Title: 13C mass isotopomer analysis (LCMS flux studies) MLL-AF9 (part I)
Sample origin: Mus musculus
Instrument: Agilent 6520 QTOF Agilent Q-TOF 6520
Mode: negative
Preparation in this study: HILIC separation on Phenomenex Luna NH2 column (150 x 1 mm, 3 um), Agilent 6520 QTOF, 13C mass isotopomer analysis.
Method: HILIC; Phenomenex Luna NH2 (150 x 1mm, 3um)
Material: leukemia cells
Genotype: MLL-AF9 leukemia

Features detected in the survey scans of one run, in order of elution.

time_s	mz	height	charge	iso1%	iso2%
1552	288.910	2.3e3	-	-	-
1552	379.908	2.0e3	-	-	-
1553	315.904	1.4e3	-	-	-
1554	249.040	1.5e3	-	-	-
1556	338.896	2.8e3	-	-	-
1556	195.810	1.3e3	-	-	-
1561	333.915	1.3e3	-	-	-
1563	255.231	1.7e3	-	-	-
1564	263.007	1.6e3	-	-	-
1568	196.902	2.3e3	1	23	-
1568	263.005	2.1e3	1	20	-
1569	275.934	2.0e3	-	-	-
1570	277.930	1.2e3	-	-	-
1572	329.092	1.3e3	-	-	-
1573	210.931	3.8e3	-	-	-
1573	274.880	1.4e3	-	-	-
1576	286.911	4.2e3	-	-	-
1576	196.905	2.2e3	-	-	-
1579	292.890	5.0e3	-	-	-
1579	162.838	2.5e3	-	-	-
1579	160.841	2.5e3	-	-	-
1579	119.033	2.3e3	-	-	-
1579	388.132	1.2e3	-	-	-
1580	310.900	2.1e3	-	-	-
1581	331.102	1.2e3	-	-	-
1582	665.319	2.5e3	-	-	-
1583	664.318	5.3e3	1	52	56
1583	219.844	1.6e3	-	-	-
1585	173.957	4.9e3	-	-	-
1585	156.945	2.3e3	-	-	-
1586	155.946	3.1e3	-	-	-
1587	616.242	1.7e3	-	-	-
1588	157.123	2.4e3	-	-	-
1588	689.357	1.5e3	-	-	-
1588	650.300	1.2e3	-	-	-
1588	840.385	1.2e3	-	-	-
1589	680.315	2.2e3	-	-	-
1589	678.306	1.9e3	-	-	-
1589	721.340	1.9e3	1	57	-
1589	681.330	1.8e3	-	-	-
1589	221.841	1.2e3	-	-	-
1590	268.153	3.4e3	-	-	-
1590	634.256	2.0e3	-	-	-
1590	527.276	1.9e3	1	51	-
1590	703.336	1.9e3	-	-	-
1590	249.035	1.8e3	-	-	-
1590	621.284	1.6e3	1	56	53
1590	257.818	1.4e3	-	-	-
1590	545.287	1.3e3	-	-	-
1590	717.344	1.3e3	-	-	-
1590	646.313	1.3e3	-	-	-
1590	255.821	1.3e3	-	-	-
1590	647.343	1.3e3	-	-	-
1591	268.155	3.1e3	-	-	-
1591	707.353	2.8e3	-	-	-
1591	705.344	2.6e3	1	62	-
1591	709.348	2.2e3	-	-	-
1591	678.318	2.1e3	-	-	-
1591	755.362	2.0e3	-	-	-
1591	711.337	1.8e3	-	-	-
1591	662.327	1.8e3	-	-	-
1591	738.348	1.7e3	-	-	-
1591	737.346	1.6e3	-	-	-
1591	679.340	1.6e3	-	-	-
1591	719.347	1.4e3	-	-	-
1591	696.319	1.3e3	-	-	-
1591	141.014	1.2e3	-	-	-
1592	739.352	2.1e3	1	63	-
1592	723.353	2.0e3	-	-	-
1592	329.231	1.8e3	-	-	-
1592	736.350	1.6e3	-	-	-
1592	725.350	1.6e3	-	-	-
1592	694.326	1.5e3	-	-	-
1592	531.278	1.5e3	-	-	-
1592	769.364	1.5e3	1	71	94
1592	648.307	1.4e3	-	-	-
1592	876.398	1.2e3	-	-	-
1593	693.338	2.2e3	1	68	77
1593	855.425	1.8e3	-	-	-
1593	692.336	1.6e3	-	-	-
1593	451.299	1.6e3	-	-	-
1593	838.422	1.4e3	-	-	-
1593	530.292	1.4e3	-	-	-
1593	676.328	1.4e3	-	-	-
1594	197.807	2.6e3	-	-	-
1594	677.339	1.9e3	-	-	-
1594	681.339	1.8e3	-	-	-
1594	675.339	1.7e3	1	70	-
1594	812.398	1.5e3	-	-	-
1594	699.336	1.4e3	-	-	-
1594	550.126	1.3e3	-	-	-
1594	500.262	1.2e3	-	-	-
1595	713.336	1.8e3	1	51	-
1595	754.378	1.6e3	-	-	-
1595	165.039	1.5e3	-	-	-
1595	309.170	1.3e3	-	-	-
1595	620.305	1.2e3	-	-	-
1596	837.421	2.4e3	-	-	-
1596	699.348	2.0e3	-	-	-
1596	710.344	1.7e3	-	-	-
1596	873.417	1.6e3	-	-	-
1596	857.412	1.4e3	1	60	-
1596	465.282	1.4e3	-	-	-
1596	741.355	1.4e3	1	63	-
1596	708.353	1.3e3	-	-	-
1597	531.284	1.8e3	1	53	-
1597	616.234	1.6e3	-	-	-
1598	689.348	2.8e3	-	-	-
1598	753.374	2.5e3	-	-	-
1598	755.368	2.3e3	1	53	49
1598	516.280	1.6e3	-	-	-
1598	727.354	1.5e3	-	-	-
1598	698.345	1.5e3	-	-	-
1598	947.436	1.4e3	-	-	-
1599	691.344	2.4e3	1	50	-
1599	488.272	2.1e3	-	-	-
1599	683.333	1.4e3	-	-	-
1599	477.261	1.4e3	-	-	-
1600	661.368	3.0e3	-	-	-
1600	929.434	2.0e3	1	50	82
1600	873.405	2.0e3	-	-	-
1600	839.415	1.8e3	-	-	-
1600	680.329	1.4e3	-	-	-
1601	505.270	1.7e3	-	-	-
1601	875.405	1.5e3	-	-	-
1601	504.269	1.4e3	-	-	-
1602	697.345	2.5e3	-	-	-
1602	472.250	2.3e3	-	-	-
1602	330.976	1.8e3	-	-	-
1602	690.349	1.6e3	-	-	-
1603	503.273	3.8e3	-	-	-
1603	513.294	3.0e3	-	-	-
1603	351.231	2.5e3	-	-	-
1604	501.663	6.1e3	2	60	-
1604	273.153	4.3e3	-	-	-
1604	1004.340	4.2e3	1	47	27
1604	529.286	3.0e3	-	-	-
1604	199.169	2.0e3	-	-	-
1604	502.252	1.7e3	-	-	-
1604	514.288	1.5e3	-	-	-
1604	845.400	1.2e3	-	-	-
1605	663.345	2.8e3	-	-	-
1605	380.975	2.3e3	-	-	-
1605	444.971	1.6e3	-	-	-
1606	474.232	1.3e3	-	-	-
1606	327.164	1.2e3	-	-	-
1607	502.258	1.9e3	-	-	-
1607	121.036	1.6e3	-	-	-
1607	729.357	1.2e3	-	-	-
1608	349.076	1.8e3	-	-	-
1608	328.037	1.8e3	-	-	-
1608	358.156	1.5e3	-	-	-
1608	791.355	1.3e3	-	-	-
1609	494.968	1.9e3	-	-	-
1609	635.353	1.7e3	-	-	-
1609	847.393	1.3e3	-	-	-
1609	739.357	1.2e3	-	-	-
1610	677.333	1.7e3	-	-	-
1611	455.131	4.0e3	1	30	53
1611	363.054	1.9e3	-	-	-
1611	121.033	1.3e3	-	-	-
1612	227.200	4.6e3	-	-	-
1612	679.218	3.0e3	1	53	46
1612	393.030	2.3e3	1	30	-
1612	480.969	1.7e3	-	-	-
1612	544.964	1.6e3	-	-	-
1612	562.123	1.5e3	-	-	-
1612	509.144	1.3e3	-	-	-
1613	447.016	5.4e3	1	35	60
1613	365.099	1.4e3	-	-	-
1613	446.020	1.3e3	-	-	-
1613	429.007	1.2e3	-	-	-
1614	501.264	3.6e3	-	-	-
1614	489.273	3.2e3	-	-	-
1614	355.010	1.7e3	-	-	-
1614	516.280	1.5e3	-	-	-
1614	446.228	1.5e3	-	-	-
1614	365.091	1.3e3	-	-	-
1615	241.216	3.2e3	1	20	-
1615	353.012	2.9e3	-	-	-
1615	472.246	2.5e3	-	-	-
1615	253.216	1.6e3	-	-	-
1615	446.233	1.5e3	-	-	-
1615	811.409	1.3e3	-	-	-
1616	239.058	5.3e3	-	-	-
1616	223.027	5.0e3	-	-	-
1616	487.280	5.0e3	-	-	-
1616	279.231	2.1e3	-	-	-
1616	403.047	1.7e3	-	-	-
1616	594.961	1.7e3	-	-	-
1617	679.339	1.6e3	-	-	-
1617	516.272	1.4e3	-	-	-
1618	517.267	2.4e3	-	-	-
1618	417.185	1.4e3	-	-	-
1618	543.283	1.4e3	-	-	-
1618	473.258	1.2e3	-	-	-
1619	458.220	1.8e3	-	-	-
1621	281.248	5.3e3	1	22	-
1621	312.907	2.9e3	-	-	-
1621	388.131	2.0e3	-	-	-
